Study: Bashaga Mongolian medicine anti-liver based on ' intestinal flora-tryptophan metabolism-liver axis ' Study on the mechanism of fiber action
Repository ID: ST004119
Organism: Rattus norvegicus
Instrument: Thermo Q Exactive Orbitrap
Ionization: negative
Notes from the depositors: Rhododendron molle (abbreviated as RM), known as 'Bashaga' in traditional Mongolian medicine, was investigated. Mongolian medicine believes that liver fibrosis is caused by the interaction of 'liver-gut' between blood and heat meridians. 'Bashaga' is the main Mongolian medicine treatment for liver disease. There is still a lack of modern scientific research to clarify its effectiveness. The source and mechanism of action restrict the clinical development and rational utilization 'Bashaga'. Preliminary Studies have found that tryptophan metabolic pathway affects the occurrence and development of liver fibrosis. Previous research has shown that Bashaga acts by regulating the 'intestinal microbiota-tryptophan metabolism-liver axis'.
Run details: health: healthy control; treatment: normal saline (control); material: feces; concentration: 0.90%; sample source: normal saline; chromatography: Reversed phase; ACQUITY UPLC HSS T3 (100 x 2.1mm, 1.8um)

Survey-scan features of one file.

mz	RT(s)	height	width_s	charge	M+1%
559.1971	408	2.5e5	11	1	44
489.2148	408	2.4e5	8	-	-
468.0329	408	2.4e5	8	-	-
153.8989	408	2.4e5	135	-	-
532.2132	408	2.3e5	8	-	-
527.2598	408	2.2e5	9	-	-
375.1787	408	2.2e5	6	-	-
556.1211	408	2.0e5	8	-	-
479.2470	408	2.0e5	8	-	-
537.2155	408	1.9e5	8	-	-
836.4862	408	1.9e5	6	-	-
470.0295	408	1.8e5	11	-	-
654.1302	408	1.6e5	8	-	-
521.2433	408	1.6e5	8	-	-
337.2055	408	1.5e5	9	-	-
409.3434	408	1.5e5	6	-	-
543.1692	408	1.3e5	8	-	-
475.2467	408	1.3e5	8	-	-
453.3226	408	1.1e5	15	-	-
158.8456	408	6.0e4	13	-	-
190.8578	408	5.8e4	26	-	-
189.8641	408	4.9e4	19	-	-
112.9980	408	4.9e4	43	-	-
197.8025	408	4.7e4	37	-	-
555.3347	408	3.9e4	15	-	-
523.3096	410	4.2e5	13	-	-
626.3327	410	1.8e5	9	-	-
582.3342	410	1.8e5	8	-	-
407.1161	410	1.7e5	9	-	-
460.3511	410	1.3e5	9	-	-
612.3299	410	1.2e5	11	-	-
622.1921	410	1.1e5	11	-	-
229.1805	410	1.0e5	9	-	-
357.2283	410	9.5e4	9	-	-
605.2023	410	7.8e4	9	-	-
505.3161	410	7.1e4	15	-	-
194.9235	410	2.3e4	50	-	-
313.2385	412	3.6e5	13	1	14
277.1808	412	3.6e5	11	-	-
482.2524	412	3.5e5	11	-	-
489.1948	412	3.3e5	9	-	-
457.2572	412	3.2e5	7	-	-
435.2736	412	2.5e5	13	-	-
104.9267	412	1.7e5	178	-	-
155.8960	412	7.2e4	117	-	-
539.3009	412	5.4e4	13	-	-
293.2123	414	2.6e5	15	-	-
699.3801	414	2.3e5	7	-	-
438.0224	414	1.3e5	7	-	-
474.2628	414	1.3e5	9	-	-
188.8608	414	5.9e4	33	-	-
553.3190	414	5.3e4	24	-	-
115.9194	416	4.9e5	41	-	-
475.3065	416	1.3e5	11	-	-
462.3311	416	1.3e5	7	-	-
487.3431	416	7.9e4	15	-	-
464.2780	416	6.2e4	9	-	-
363.2539	416	6.0e4	11	-	-
278.8533	416	4.3e4	52	-	-
188.9120	416	4.2e4	17	-	-
465.2838	416	3.6e4	7	-	-
736.4476	416	3.5e4	9	-	-
535.3274	416	2.8e4	9	-	-
209.9484	418	2.4e5	26	-	-
450.2628	418	1.6e5	9	-	-
422.2679	418	1.6e5	11	-	-
341.2333	418	1.1e5	15	-	-
341.8360	418	3.7e4	26	-	-
220.8341	418	2.4e4	13	-	-
373.2054	421	1.4e5	11	-	-
487.3065	421	8.0e4	11	-	-
557.2738	421	6.2e4	9	-	-
511.3634	421	5.7e4	9	-	-
337.8766	421	4.2e4	20	-	-
211.9461	421	4.1e4	20	-	-
635.4154	421	4.0e4	30	-	-
147.9167	421	4.0e4	22	-	-
129.0545	421	3.3e4	20	-	-
401.0877	421	3.2e4	13	-	-
305.8608	421	3.1e4	20	-	-
332.1737	421	2.9e4	20	-	-
505.2992	421	2.8e4	20	-	-
244.9029	421	2.0e4	17	-	-
424.7837	421	1.7e4	17	-	-
523.3047	423	4.0e5	9	-	-
392.2631	423	3.1e5	9	1	30
601.2466	423	3.1e5	7	-	-
415.2815	423	2.9e5	9	-	-
219.8449	423	2.2e5	109	-	-
616.1579	423	2.0e5	7	-	-
501.3221	423	1.4e5	13	-	-
583.3272	423	1.0e5	11	-	-
370.8389	423	5.7e4	65	-	-
241.7932	423	4.7e4	15	-	-
263.8663	423	4.4e4	13	-	-
299.8244	423	4.0e4	46	-	-
322.8509	423	3.7e4	15	-	-
551.3042	423	3.5e4	13	-	-
300.6377	423	3.3e4	17	-	-
102.9322	423	1.8e4	26	-	-
394.8906	423	1.7e4	15	-	-
295.2278	425	4.2e5	9	-	-
484.2732	425	3.2e5	11	-	-
521.2944	425	2.7e5	11	1	36
237.1493	425	2.2e5	11	-	-
489.3222	425	2.1e5	9	-	-
257.8191	425	2.0e5	109	-	-
455.2475	425	1.5e5	11	-	-
441.3007	425	1.1e5	13	-	-
526.2938	425	8.5e4	7	-	-
293.2487	425	8.2e4	15	-	-
361.2389	425	4.8e4	11	-	-
337.2386	425	3.9e4	9	-	-
214.8688	425	2.9e4	50	-	-
640.4503	425	2.4e4	9	-	-
517.3163	425	1.9e4	17	-	-
457.3329	427	2.4e5	13	1	48
481.2629	427	2.4e5	11	-	-
251.8457	427	1.2e5	24	-	-
537.3247	427	1.2e5	13	1	34
471.3322	427	8.4e4	9	-	-
259.8775	427	8.4e4	20	-	-
647.3617	427	8.4e4	9	-	-
525.2890	427	8.2e4	22	-	-
459.3118	427	7.0e4	22	-	-
334.8635	427	5.8e4	24	-	-
214.8908	427	4.5e4	78	-	-
480.3406	427	3.8e4	26	-	-
220.8725	427	3.5e4	15	-	-
489.8234	427	3.4e4	11	-	-
219.8623	427	3.4e4	11	-	-
374.2446	427	3.2e4	11	-	-
326.8465	427	3.2e4	15	-	-
492.7711	427	3.1e4	13	-	-
253.8428	427	3.1e4	15	-	-
203.8441	427	1.8e4	13	-	-
224.8265	429	4.8e5	198	-	-
540.3308	429	3.7e5	9	-	-
379.2854	429	1.5e5	7	-	-
232.8583	429	1.4e5	22	-	-
242.8872	429	1.2e5	20	-	-
314.8174	429	1.1e5	22	-	-
503.3378	429	9.0e4	22	-	-
457.2967	429	7.6e4	13	-	-
527.3039	429	7.6e4	26	1	47
241.8884	429	4.5e4	13	-	-
451.3065	429	4.3e4	39	-	-
197.9055	429	4.0e4	20	-	-
210.9493	429	3.8e4	20	-	-
473.2907	429	3.7e4	37	-	-
229.8740	429	3.6e4	15	-	-
335.8614	429	2.8e4	20	-	-
362.7835	429	2.8e4	20	-	-
197.9015	429	2.6e4	20	-	-
148.9691	429	2.5e4	24	-	-
493.3172	432	6.3e4	28	-	-
341.2698	432	6.1e4	9	-	-
209.0661	432	3.3e4	24	-	-
496.3357	432	3.0e4	15	-	-
184.9142	432	2.9e4	11	-	-
227.9343	432	1.8e4	20	-	-
636.2017	434	3.2e5	7	-	-
598.2284	434	3.2e5	7	-	-
634.2053	434	3.0e5	7	-	-
277.1444	434	2.5e5	9	-	-
625.2472	434	2.1e5	7	-	-
271.2278	434	2.0e5	9	-	-
187.9411	434	1.9e5	346	-	-
291.1602	434	1.8e5	9	-	-
491.3376	434	1.3e5	9	-	-
523.3638	434	8.7e4	126	-	-
508.3126	434	7.5e4	28	-	-
541.3746	434	7.3e4	20	-	-
241.9113	434	7.1e4	33	-	-
217.8772	434	6.4e4	24	-	-
125.8978	434	5.8e4	28	-	-
459.3482	434	3.5e4	13	-	-
168.8823	434	2.9e4	35	-	-
197.8026	434	2.5e4	22	-	-
200.8049	434	2.0e4	26	-	-
255.2322	436	3.5e5	9	-	-
569.1929	436	3.1e5	11	-	-
595.1840	436	2.3e5	9	-	-
502.2938	436	2.0e5	15	-	-
510.2371	436	1.8e5	9	-	-
588.2533	436	1.7e5	9	-	-
550.2084	436	1.7e5	7	-	-
542.1738	436	1.6e5	9	-	-
637.1803	436	1.5e5	11	-	-
215.8801	436	1.4e5	224	-	-
216.0127	436	1.3e5	78	-	-
622.2325	436	9.8e4	9	-	-
632.1874	436	8.3e4	11	-	-
328.0520	436	7.6e4	11	-	-
229.9157	436	7.0e4	206	-	-
317.2120	436	2.0e4	15	-	-
660.5129	438	1.0e5	11	-	-
573.3791	438	8.2e4	9	-	-
241.8859	438	6.3e4	67	-	-
443.3166	438	4.7e4	15	-	-
203.7984	438	4.5e4	17	-	-
222.8294	440	5.0e5	109	-	-
725.3962	440	3.8e5	9	1	38
398.0718	440	3.1e5	7	-	-
564.3326	440	2.3e5	9	-	-
400.0687	440	1.9e5	7	-	-
699.3804	440	1.8e5	22	1	48
226.8236	440	1.7e5	109	-	-
598.2999	440	1.5e5	9	-	-
495.2784	440	8.7e4	17	-	-
251.2014	440	6.1e4	11	-	-
441.1927	440	5.0e4	15	-	-
191.9277	440	2.8e4	17	-	-
323.2228	442	4.4e5	9	-	-
102.9475	442	3.8e5	165	-	-
507.3093	442	2.0e5	41	-	-
178.8331	442	1.7e5	109	-	-
314.8175	442	1.1e5	35	-	-
276.8677	442	6.2e4	35	-	-
445.3327	442	5.0e4	26	-	-
211.9207	442	4.9e4	37	-	-
489.8235	442	4.6e4	11	-	-
111.0187	442	3.9e4	26	-	-
189.8641	442	2.3e4	65	-	-
663.4112	445	3.4e5	9	-	-
480.3096	445	3.2e5	7	-	-
197.8891	445	2.9e5	204	-	-
608.3182	445	2.3e5	9	-	-
612.2607	445	1.9e5	7	-	-
249.8487	445	1.8e5	104	-	-
640.2557	445	1.2e5	7	-	-
463.3792	445	7.4e4	20	-	-
557.2734	445	6.1e4	13	-	-
287.7986	445	5.7e4	15	-	-
619.3843	445	4.9e4	15	-	-
138.9057	445	4.5e4	37	-	-
305.8607	445	4.3e4	26	-	-
279.7966	445	4.0e4	22	-	-
316.8149	445	3.9e4	46	-	-
353.8488	447	8.1e4	78	-	-
535.3114	447	5.5e4	11	-	-
229.8739	447	4.6e4	43	-	-
554.7186	447	3.4e4	20	-	-
192.9582	447	3.2e4	22	-	-
471.3116	449	3.9e5	9	1	29
580.3279	449	2.4e5	24	-	-
291.1967	449	1.0e5	9	-	-
459.3114	449	7.5e4	9	-	-
352.8535	449	7.4e4	72	-	-
505.3176	449	4.9e4	9	-	-
497.3485	449	4.8e4	17	-	-
539.3030	449	4.6e4	28	-	-
325.1661	449	2.8e4	24	-	-
321.8720	449	2.5e4	50	-	-
189.8696	449	2.3e4	13	-	-
473.3277	451	1.9e5	11	1	30
221.8420	451	1.5e5	107	-	-
477.3064	451	1.3e5	13	-	-
507.3323	451	1.2e5	15	1	38
299.2592	451	9.1e4	9	-	-
503.3378	451	7.9e4	13	-	-
182.8959	451	6.5e4	111	-	-
327.1999	451	4.4e4	20	-	-
231.9432	451	4.4e4	59	-	-
197.9016	451	3.9e4	15	-	-
467.2782	451	3.7e4	15	-	-
179.9354	451	1.5e4	17	-	-
659.5101	453	3.0e5	15	-	-
481.3535	453	2.0e5	11	1	39
537.2890	453	1.7e5	15	1	39
549.3202	453	1.2e5	35	-	-
425.2313	453	7.2e4	11	-	-
170.8699	453	6.6e4	26	-	-
494.2977	453	5.8e4	11	-	-
204.8632	453	4.2e4	89	-	-
332.1741	453	4.1e4	17	-	-
209.0661	453	3.5e4	15	-	-
282.8410	453	3.3e4	26	-	-
253.8427	453	2.7e4	17	-	-
218.8683	453	2.6e4	22	-	-
549.3424	453	1.9e4	11	-	-
217.8602	453	1.5e4	20	-	-
277.7700	453	1.3e4	13	-	-
429.2970	455	2.4e5	11	1	27
255.8220	455	2.2e5	109	-	-
251.1651	455	2.0e5	9	-	-
176.8361	455	1.7e5	107	-	-
488.2656	455	1.5e5	7	-	-
494.1295	455	1.4e5	7	-	-
425.2700	455	1.1e5	7	-	-
529.3015	455	7.6e4	7	-	-
315.2543	455	6.0e4	20	-	-
180.8303	455	4.9e4	87	-	-
532.1024	455	4.7e4	7	-	-
168.9306	455	4.2e4	41	-	-
205.9226	455	3.8e4	20	-	-
499.3087	455	3.7e4	11	-	-
211.9461	455	3.6e4	39	-	-
417.9164	455	3.3e4	17	-	-
543.3902	458	4.9e5	7	-	-
601.2470	458	2.5e5	9	-	-
581.3321	458	1.9e5	15	-	-
483.3115	458	1.5e5	9	-	-
546.2816	458	7.8e4	9	-	-
116.9297	458	6.2e4	15	-	-
482.7894	458	4.3e4	20	-	-
188.9120	458	3.4e4	67	-	-
163.0027	458	3.2e4	52	-	-
289.7956	458	3.0e4	26	-	-
115.9213	458	1.6e4	22	-	-
344.8646	458	1.6e4	17	-	-
501.3222	460	1.6e5	9	-	-
343.2488	460	1.6e5	13	-	-
578.2189	460	1.1e5	11	-	-
624.3512	460	9.3e4	13	-	-
459.3489	460	5.5e4	11	-	-
489.3222	460	4.1e4	26	-	-
653.4628	460	3.3e4	20	-	-
223.8390	460	3.2e4	24	-	-
550.3231	460	2.9e4	28	-	-
206.8603	460	2.8e4	24	-	-
505.3002	460	2.5e4	17	-	-
725.3960	462	1.6e5	9	1	38
417.3013	462	7.6e4	6	-	-
159.8591	462	7.0e4	33	-	-
277.1445	462	5.4e4	11	-	-
231.8824	462	3.8e4	30	-	-
203.8553	462	3.7e4	22	-	-
683.3842	464	1.3e5	9	-	-
329.2157	464	1.1e5	17	-	-
540.3030	464	1.1e5	15	-	-
598.2992	464	1.0e5	13	-	-
521.2944	464	6.7e4	11	-	-
241.7932	464	4.7e4	22	-	-
220.8341	464	3.6e4	80	-	-
524.3678	464	2.7e4	17	-	-
511.2677	466	4.2e5	13	1	24
335.2594	466	2.0e5	6	-	-
495.3151	466	1.5e5	11	-	-
570.2143	466	1.4e5	6	-	-
249.8918	466	7.5e4	78	-	-
493.3532	466	7.5e4	24	-	-
146.0237	466	5.5e4	100	-	-
513.2877	466	5.0e4	20	-	-
425.2912	466	4.4e4	20	-	-
539.3047	466	3.4e4	22	-	-
142.9278	466	2.4e4	9	-	-
583.3364	468	3.2e5	11	-	-
503.3379	468	3.1e5	11	-	-
455.2416	468	2.8e5	11	1	28
595.2888	468	2.8e5	11	1	33
568.2177	468	2.3e5	9	-	-
271.2280	468	2.1e5	9	-	-
243.1963	468	2.0e5	11	-	-
634.3332	468	1.2e5	11	-	-
638.2758	468	1.1e5	9	-	-
451.3432	468	1.0e5	13	-	-
489.3590	468	8.4e4	17	1	47
349.8671	468	7.4e4	98	-	-
326.8300	468	6.7e4	78	-	-
161.8837	468	4.6e4	20	-	-
198.9036	468	3.5e4	48	-	-
424.7836	468	3.5e4	20	-	-
189.9308	468	3.4e4	37	-	-
422.1087	471	4.9e5	20	1	26
397.1683	471	4.2e5	9	1	25
602.1788	471	3.9e5	11	-	-
604.1748	471	3.3e5	9	1	33
240.9018	471	3.0e5	109	-	-
247.8922	471	2.6e5	83	-	-
458.0853	471	1.8e5	9	-	-
629.1977	471	1.7e5	9	-	-
449.1275	471	1.4e5	22	-	-
432.1371	471	1.4e5	22	-	-
612.2071	471	1.2e5	9	-	-
188.9324	471	1.2e5	178	-	-
361.2386	471	9.4e4	13	-	-
380.1661	471	9.3e4	9	-	-
543.0986	471	9.1e4	11	-	-
439.2162	471	8.9e4	11	-	-
337.2386	471	8.7e4	15	-	-
431.3164	471	8.7e4	20	-	-
445.3324	471	8.7e4	13	-	-
551.3942	471	8.2e4	20	-	-
465.1558	471	7.6e4	6	-	-
293.2486	471	7.1e4	13	-	-
159.8858	471	7.0e4	107	-	-
419.2801	471	6.7e4	15	-	-
196.8106	471	6.1e4	11	-	-
440.1502	471	5.4e4	9	-	-
248.9216	471	5.2e4	85	-	-
426.1023	471	5.0e4	6	-	-
497.0934	471	5.0e4	6	-	-
225.1493	471	4.7e4	33	-	-
190.8579	471	4.1e4	35	-	-
528.3086	471	3.7e4	20	-	-
128.8769	471	3.7e4	28	-	-
138.8591	471	3.6e4	17	-	-
328.0521	471	3.3e4	11	-	-
519.3322	471	2.1e4	20	-	-
